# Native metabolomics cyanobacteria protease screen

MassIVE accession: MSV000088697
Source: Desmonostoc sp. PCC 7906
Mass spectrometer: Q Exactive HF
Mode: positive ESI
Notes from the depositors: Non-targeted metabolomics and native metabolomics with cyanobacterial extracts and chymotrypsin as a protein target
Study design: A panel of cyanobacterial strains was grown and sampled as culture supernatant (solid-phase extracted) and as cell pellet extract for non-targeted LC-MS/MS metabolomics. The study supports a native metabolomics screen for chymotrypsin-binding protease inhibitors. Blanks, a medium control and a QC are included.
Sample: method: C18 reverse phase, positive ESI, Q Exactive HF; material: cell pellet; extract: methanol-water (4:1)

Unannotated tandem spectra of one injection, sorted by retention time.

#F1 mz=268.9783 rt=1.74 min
58.9264, 2%
73.0647, 2%
123.8690, 2%
175.1308, 2%
224.2619, 4%
268.9779, 100%

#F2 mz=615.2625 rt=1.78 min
126.0552, 16%
140.0699, 11%
182.0813, 13%
196.0824, 12%
200.0921, 11%
217.9685, 14%
217.9941, 10%
222.0982, 19%
240.1097, 23%
291.0948, 11%
322.1141, 19%
348.1309, 29%
366.1407, 67%
384.1514, 100%

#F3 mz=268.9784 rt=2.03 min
85.9131, 2%
112.1279, 2%
196.7695, 2%
266.9986, 3%
268.9779, 100%

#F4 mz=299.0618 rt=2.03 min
73.0476, 7%
136.0616, 32%
137.0654, 21%
268.9989, 8%
283.0311, 16%
285.0284, 16%
299.0614, 100%

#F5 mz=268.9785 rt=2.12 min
58.6198, 2%
83.4877, 2%
85.6262, 2%
100.7848, 2%
160.3295, 2%
224.2513, 4%
259.6530, 2%
267.0005, 2%
268.9781, 100%

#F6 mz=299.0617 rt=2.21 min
268.9989, 7%
281.0511, 7%
283.0297, 18%
285.0272, 13%
299.0612, 100%

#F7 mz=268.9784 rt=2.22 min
79.9845, 2%
117.8356, 2%
118.0819, 2%
179.0255, 2%
268.9780, 100%

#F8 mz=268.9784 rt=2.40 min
69.0706, 2%
78.1107, 2%
84.0606, 2%
86.0967, 2%
224.2399, 3%
267.0005, 3%
268.9778, 100%

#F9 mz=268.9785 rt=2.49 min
59.7314, 2%
74.6920, 2%
91.6667, 2%
110.0714, 7%
167.4830, 3%
199.3773, 3%
222.8755, 4%
268.9780, 100%

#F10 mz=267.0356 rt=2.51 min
61.4150, 50%
65.4089, 44%
78.6222, 46%
110.0708, 100%
163.2536, 54%
181.0829, 53%
224.2584, 73%

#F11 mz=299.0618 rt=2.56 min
58.0660, 6%
91.0575, 7%
188.8349, 6%
203.9628, 5%
283.0301, 16%
285.0280, 18%
299.0616, 100%

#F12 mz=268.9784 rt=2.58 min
217.8723, 11%
266.9987, 4%
268.9782, 100%

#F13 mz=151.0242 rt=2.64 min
73.0475, 43%
91.0578, 87%
95.0856, 28%
117.9663, 31%
140.9824, 20%
151.0236, 100%

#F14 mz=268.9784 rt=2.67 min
185.9803, 3%
220.2213, 6%
254.9604, 3%
258.2292, 2%
266.9984, 3%
268.9782, 100%

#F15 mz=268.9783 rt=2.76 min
53.0624, 2%
70.0655, 2%
224.2452, 3%
266.9977, 4%
268.9777, 100%

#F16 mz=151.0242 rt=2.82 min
73.0475, 34%
81.0704, 21%
81.9455, 18%
87.9741, 20%
91.0578, 72%
95.0861, 23%
109.0651, 31%
109.1016, 24%
137.8308, 18%
151.0236, 100%

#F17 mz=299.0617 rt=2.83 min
73.0473, 7%
100.9192, 6%
151.0527, 5%
154.9269, 6%
162.1879, 5%
281.0520, 7%
283.0297, 11%
285.0287, 15%
299.0613, 100%

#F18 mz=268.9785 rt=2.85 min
73.0473, 2%
224.2534, 3%
266.9981, 2%
268.9777, 100%

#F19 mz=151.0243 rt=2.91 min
73.0475, 45%
81.0704, 26%
91.0579, 55%
95.0860, 37%
105.0704, 36%
109.0653, 25%
117.0038, 19%
117.9664, 23%
123.0801, 25%
128.0194, 30%
151.0245, 100%

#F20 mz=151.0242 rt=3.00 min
61.0196, 18%
61.9460, 19%
73.0472, 51%
81.0703, 25%
84.9606, 18%
91.0578, 34%
95.0857, 17%
100.0249, 16%
109.0652, 40%
110.9477, 17%
117.9664, 25%
128.0194, 35%
129.0419, 19%
151.0240, 100%

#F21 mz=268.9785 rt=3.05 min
68.7120, 2%
79.1411, 2%
107.1681, 2%
115.5877, 2%
176.2685, 2%
224.2479, 3%
267.0007, 3%
268.9781, 100%

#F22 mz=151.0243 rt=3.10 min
73.0475, 36%
81.0702, 19%
91.0577, 48%
95.0861, 20%
109.0647, 26%
117.9663, 20%
122.0019, 22%
151.0240, 100%

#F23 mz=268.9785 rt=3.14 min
211.7760, 2%
224.2560, 3%
266.9996, 2%
268.9780, 100%

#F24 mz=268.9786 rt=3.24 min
57.0707, 2%
69.0706, 3%
71.8987, 3%
220.2173, 7%
268.9779, 100%

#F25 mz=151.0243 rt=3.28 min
73.0475, 34%
81.0707, 27%
91.0580, 49%
93.0373, 26%
109.0294, 22%
109.0653, 40%
117.9665, 24%
151.0246, 100%

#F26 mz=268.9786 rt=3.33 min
51.9413, 3%
142.1123, 4%
216.8037, 18%
268.9779, 100%

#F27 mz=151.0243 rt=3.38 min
73.0475, 34%
91.0580, 29%
95.0861, 44%
109.0651, 44%
123.0805, 34%
128.0202, 21%
151.0243, 100%

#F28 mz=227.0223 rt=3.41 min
57.0709, 29%
86.0970, 100%
203.9388, 36%

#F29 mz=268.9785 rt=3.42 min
64.0492, 4%
99.6512, 3%
102.4839, 3%
224.2687, 5%
252.6853, 3%
268.9779, 100%

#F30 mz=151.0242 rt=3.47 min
73.0476, 32%
81.0704, 24%
90.0078, 19%
91.0580, 43%
95.0858, 29%
117.9667, 34%
121.9166, 19%
123.0805, 34%
151.0246, 100%

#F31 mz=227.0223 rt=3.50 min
86.0967, 44%
199.1432, 13%
220.9900, 34%
227.0186, 100%

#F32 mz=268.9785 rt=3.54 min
50.8317, 3%
52.7833, 3%
55.8493, 2%
60.4264, 3%
67.2661, 3%
78.7661, 2%
108.7281, 3%
150.5022, 3%
224.2689, 3%
263.9039, 3%
268.9778, 100%

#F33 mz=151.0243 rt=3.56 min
60.8853, 17%
66.9491, 14%
67.0544, 18%
81.0703, 23%
91.0576, 33%
95.0857, 25%
109.0650, 28%
116.9661, 22%
117.9663, 27%
123.0805, 24%
140.9808, 22%
151.0242, 100%

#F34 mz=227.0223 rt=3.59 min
86.0969, 42%
86.9931, 12%
220.9949, 22%
227.0185, 100%

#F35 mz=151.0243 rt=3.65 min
73.0472, 20%
91.0579, 28%
95.0857, 25%
106.8591, 18%
109.0649, 37%
116.9663, 20%
117.9661, 24%
118.9695, 17%
129.1077, 17%
151.0237, 100%

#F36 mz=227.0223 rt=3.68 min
67.9644, 51%
86.0968, 100%
90.9767, 99%

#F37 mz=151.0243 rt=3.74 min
66.9715, 21%
73.0472, 38%
81.0703, 28%
95.0856, 32%
105.0699, 38%
122.0332, 27%
123.0802, 29%
128.0199, 24%
140.9828, 26%
151.0244, 100%

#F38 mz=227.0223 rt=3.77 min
86.0971, 100%
203.9378, 48%
210.9913, 77%
216.8911, 90%

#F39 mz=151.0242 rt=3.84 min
59.9962, 19%
67.0547, 29%
73.0477, 50%
81.0704, 26%
91.0578, 33%
95.0860, 27%
105.0700, 25%
109.0653, 34%
123.0794, 22%
151.0243, 100%

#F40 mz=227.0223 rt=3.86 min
73.0681, 11%
86.0969, 38%
90.9772, 14%
203.9386, 15%
210.9932, 14%
227.0184, 100%

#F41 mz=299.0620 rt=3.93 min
73.0473, 6%
113.9206, 5%
151.1266, 5%
225.0369, 7%
281.0513, 8%
283.0306, 15%
285.0296, 7%
287.2010, 5%
299.0615, 100%

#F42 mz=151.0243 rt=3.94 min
55.9054, 19%
73.0473, 35%
81.0705, 28%
81.9456, 25%
91.0582, 45%
95.0861, 40%
105.0703, 38%
109.0648, 29%
123.0816, 26%
128.0196, 33%
129.0634, 21%
151.0238, 100%

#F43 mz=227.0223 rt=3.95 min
86.0970, 100%
90.9770, 44%
203.9378, 44%

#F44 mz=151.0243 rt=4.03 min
75.0270, 19%
81.0703, 28%
95.0861, 38%
105.0703, 26%
109.0650, 35%
109.1014, 23%
116.9657, 19%
119.8379, 21%
151.0242, 100%

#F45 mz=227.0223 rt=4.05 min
57.0703, 54%
86.0969, 100%
90.9773, 74%
109.8891, 59%
119.0005, 60%
121.0402, 66%
203.9389, 97%

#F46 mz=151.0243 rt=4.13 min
57.9400, 20%
73.0474, 23%
95.0856, 29%
109.0649, 32%
115.8669, 22%
123.0806, 26%
151.0235, 100%

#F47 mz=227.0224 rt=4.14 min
86.0971, 38%
90.9771, 31%
121.9372, 16%
136.0466, 16%
169.9486, 18%
227.0184, 100%

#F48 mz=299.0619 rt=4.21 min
69.9032, 6%
73.0474, 6%
75.0582, 7%
224.2863, 9%
283.0298, 23%
285.0290, 12%
299.0614, 100%

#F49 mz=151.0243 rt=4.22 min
53.0703, 22%
65.0227, 28%
67.0545, 31%
90.0395, 24%
91.0579, 27%
95.0858, 26%
109.0648, 34%
117.9665, 36%
123.0803, 46%
136.9510, 22%
151.0242, 100%

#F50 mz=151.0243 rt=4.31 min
73.0474, 23%
81.9456, 20%
91.0582, 20%
95.0858, 31%
105.0700, 21%
109.0651, 34%
117.9663, 24%
151.0240, 100%

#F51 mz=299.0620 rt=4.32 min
70.0659, 11%
73.0474, 8%
86.0968, 13%
114.8649, 5%
219.2757, 19%
240.2884, 6%
268.9944, 7%
283.0311, 23%
285.0284, 12%
299.0617, 100%

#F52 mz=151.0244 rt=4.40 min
53.9104, 18%
54.0315, 17%
75.9522, 17%
81.0702, 26%
84.0504, 17%
89.0602, 19%
95.0855, 31%
109.0654, 29%
117.9660, 18%
123.0805, 38%
151.0240, 100%

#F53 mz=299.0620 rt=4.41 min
73.0474, 6%
91.0578, 7%
283.0297, 21%
285.0279, 10%
299.0622, 100%

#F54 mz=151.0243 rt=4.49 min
95.0859, 55%
117.9663, 43%
151.0241, 100%

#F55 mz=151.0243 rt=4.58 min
73.0476, 23%
75.0444, 25%
81.0704, 29%
91.0563, 27%
95.0860, 30%
105.0703, 26%
117.9666, 22%
151.0240, 100%

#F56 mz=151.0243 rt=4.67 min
81.0706, 41%
91.0577, 39%
95.0860, 28%
109.0652, 31%
128.0196, 31%
151.0244, 100%

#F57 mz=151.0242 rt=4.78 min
81.0706, 41%
95.0856, 23%
105.0040, 21%
105.0706, 26%
109.0648, 27%
128.0199, 24%
151.0244, 100%

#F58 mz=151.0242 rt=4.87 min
61.0118, 20%
75.0193, 17%
95.0859, 34%
105.0700, 25%
109.0654, 38%
109.1012, 26%
117.9667, 26%
123.0809, 21%
128.0203, 19%
151.0244, 100%

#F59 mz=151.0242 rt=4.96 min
67.0551, 24%
95.0859, 54%
109.1018, 35%
123.0804, 26%
126.9739, 24%
128.0189, 29%
151.0241, 100%

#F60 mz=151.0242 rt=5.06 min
60.0493, 25%
97.8807, 28%
123.0802, 29%
128.0195, 31%
151.0243, 100%

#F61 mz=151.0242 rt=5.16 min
81.0707, 18%
93.0548, 20%
151.0243, 100%

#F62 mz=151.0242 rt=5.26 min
67.0549, 26%
79.0548, 19%
81.0704, 34%
95.0858, 38%
109.0651, 32%
123.0803, 39%
128.0199, 24%
141.9150, 18%
151.0236, 100%

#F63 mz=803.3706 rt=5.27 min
62.9534, 4%
216.8880, 30%
303.3331, 7%
313.1225, 6%
329.1228, 7%
336.1653, 7%
439.2303, 7%
442.2052, 13%
469.2416, 5%
529.2405, 12%
755.9076, 5%
773.3531, 6%
785.3425, 7%
803.3709, 100%

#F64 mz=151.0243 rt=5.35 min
67.0551, 16%
81.0705, 20%
95.0861, 21%
105.0699, 17%
109.0653, 18%
109.1015, 22%
151.0241, 100%

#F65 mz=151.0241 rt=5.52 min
67.9993, 23%
81.0700, 36%
95.0856, 61%
100.0239, 26%
109.0649, 36%
109.1011, 27%
123.0809, 29%
151.0241, 100%

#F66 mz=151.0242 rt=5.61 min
89.9007, 20%
105.0705, 30%
109.0647, 38%
151.0240, 100%

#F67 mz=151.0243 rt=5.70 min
67.0549, 30%
95.0493, 31%
105.0703, 36%
109.0651, 59%
117.9669, 36%
128.0186, 33%
151.0246, 100%

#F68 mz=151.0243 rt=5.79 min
81.0702, 39%
100.0245, 35%
109.0649, 31%
151.0245, 100%

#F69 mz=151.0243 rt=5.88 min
95.0860, 38%
100.0245, 28%
107.0861, 22%
109.0645, 24%
109.1009, 19%
117.9657, 31%
123.0802, 22%
151.0241, 100%

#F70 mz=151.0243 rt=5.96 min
75.0269, 28%
81.0705, 66%
91.0584, 22%
95.0858, 25%
104.9610, 25%
105.0704, 34%
107.0857, 26%
109.0649, 36%
109.1017, 30%
123.0816, 25%
128.0189, 32%
151.0242, 100%

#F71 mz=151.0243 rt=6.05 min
81.0703, 29%
95.0615, 22%
105.0701, 36%
109.0649, 47%
118.0352, 23%
128.0195, 34%
151.0242, 100%

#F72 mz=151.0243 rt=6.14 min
67.0550, 26%
81.0703, 38%
95.0496, 23%
95.0857, 40%
109.0651, 42%
123.0811, 34%
128.0198, 41%
151.0242, 100%

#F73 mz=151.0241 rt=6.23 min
67.0549, 29%
67.9323, 23%
69.9949, 21%
74.9658, 25%
81.0336, 21%
81.0702, 36%
84.9461, 22%
87.8616, 19%
95.0860, 39%
105.0698, 21%
107.0859, 23%
109.1015, 27%
123.0809, 28%
151.0244, 100%

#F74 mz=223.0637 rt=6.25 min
73.0473, 2%
91.0576, 2%
121.0399, 13%
149.0346, 4%
153.0655, 2%
163.0503, 4%
181.0610, 1%
191.0459, 2%
207.0323, 2%
209.0124, 3%
209.0557, 100%
223.0676, 8%

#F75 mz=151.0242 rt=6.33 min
89.9449, 17%
95.0858, 21%
105.0697, 18%
109.0647, 29%
123.0796, 18%
128.0192, 23%
151.0240, 100%

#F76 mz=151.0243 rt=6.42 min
70.8995, 23%
81.0702, 41%
95.0858, 43%
109.0650, 37%
123.0806, 30%
128.0194, 34%
151.0240, 100%

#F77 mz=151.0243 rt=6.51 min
67.0549, 22%
73.0475, 21%
80.9210, 18%
91.0575, 21%
105.0700, 29%
107.8625, 19%
109.0651, 27%
140.9825, 20%
151.0245, 100%

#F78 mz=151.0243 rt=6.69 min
51.0230, 16%
76.9561, 22%
91.0580, 21%
95.0861, 37%
105.9376, 16%
109.0651, 26%
109.1018, 19%
123.0805, 21%
141.1481, 17%
151.0244, 100%

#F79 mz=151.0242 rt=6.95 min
80.9853, 23%
93.0703, 56%
95.0498, 24%
95.0859, 39%
105.0701, 30%
109.0653, 42%
123.1172, 35%
128.0193, 51%
133.1008, 26%
146.0308, 33%
151.0245, 100%

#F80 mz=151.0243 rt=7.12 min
56.9631, 38%
81.0706, 76%
93.0704, 67%
105.0701, 33%
109.0651, 100%
114.1132, 39%
146.0299, 36%
151.0248, 99%

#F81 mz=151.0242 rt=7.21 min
54.9341, 20%
67.0551, 24%
75.0263, 21%
75.1049, 25%
77.9357, 20%
81.0705, 29%
93.0706, 24%
95.0859, 54%
109.1013, 28%
117.9170, 23%
123.0804, 27%
133.1007, 23%
151.0244, 100%

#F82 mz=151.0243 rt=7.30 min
56.0007, 27%
81.0704, 37%
93.0703, 43%
95.0857, 38%
105.0704, 55%
109.0651, 55%
128.0197, 42%
151.0245, 100%

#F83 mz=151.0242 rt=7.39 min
66.0369, 28%
81.0708, 33%
95.0857, 56%
100.0249, 28%
109.1015, 40%
128.0193, 57%
151.0243, 100%

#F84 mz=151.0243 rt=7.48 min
57.9323, 29%
59.8871, 27%
73.9251, 28%
80.1005, 23%
81.0702, 51%
91.0581, 30%
95.0863, 48%
108.9661, 25%
109.0654, 46%
151.0244, 100%

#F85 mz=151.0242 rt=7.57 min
76.0767, 28%
78.0576, 27%
81.0705, 38%
95.0856, 25%
101.0630, 28%
109.0648, 53%
123.0807, 54%
128.0190, 52%
151.0241, 100%

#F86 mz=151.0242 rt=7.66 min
51.0497, 22%
78.8726, 21%
81.0706, 28%
95.0859, 40%
98.9843, 24%
105.0698, 29%
109.0649, 41%
109.1018, 30%
123.0803, 25%
128.0193, 33%
151.0246, 100%

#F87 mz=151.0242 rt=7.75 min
73.0476, 22%
95.0860, 31%
105.0699, 20%
109.0653, 48%
111.0924, 21%
123.0807, 28%
128.0193, 35%
151.0236, 100%

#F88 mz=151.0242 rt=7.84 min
60.0554, 28%
73.0473, 42%
81.0707, 38%
93.0553, 31%
93.0705, 34%
95.0861, 37%
100.0250, 43%
105.0697, 41%
109.0649, 59%
109.1016, 41%
128.0195, 45%
151.0247, 100%

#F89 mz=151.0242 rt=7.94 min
67.0548, 33%
100.0248, 28%
105.0701, 25%
109.0651, 32%
123.0804, 32%
128.0191, 30%
151.0243, 100%

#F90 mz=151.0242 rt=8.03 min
75.0260, 26%
81.0706, 27%
95.0861, 41%
108.8823, 23%
109.0652, 37%
109.1014, 32%
128.0194, 36%
151.0241, 100%

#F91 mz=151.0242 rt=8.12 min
81.0704, 35%
91.9973, 26%
95.0498, 34%
95.0858, 36%
100.0242, 26%
105.0708, 24%
109.0650, 66%
109.1017, 24%
123.0808, 51%
128.0190, 32%
133.1005, 28%
151.0237, 100%
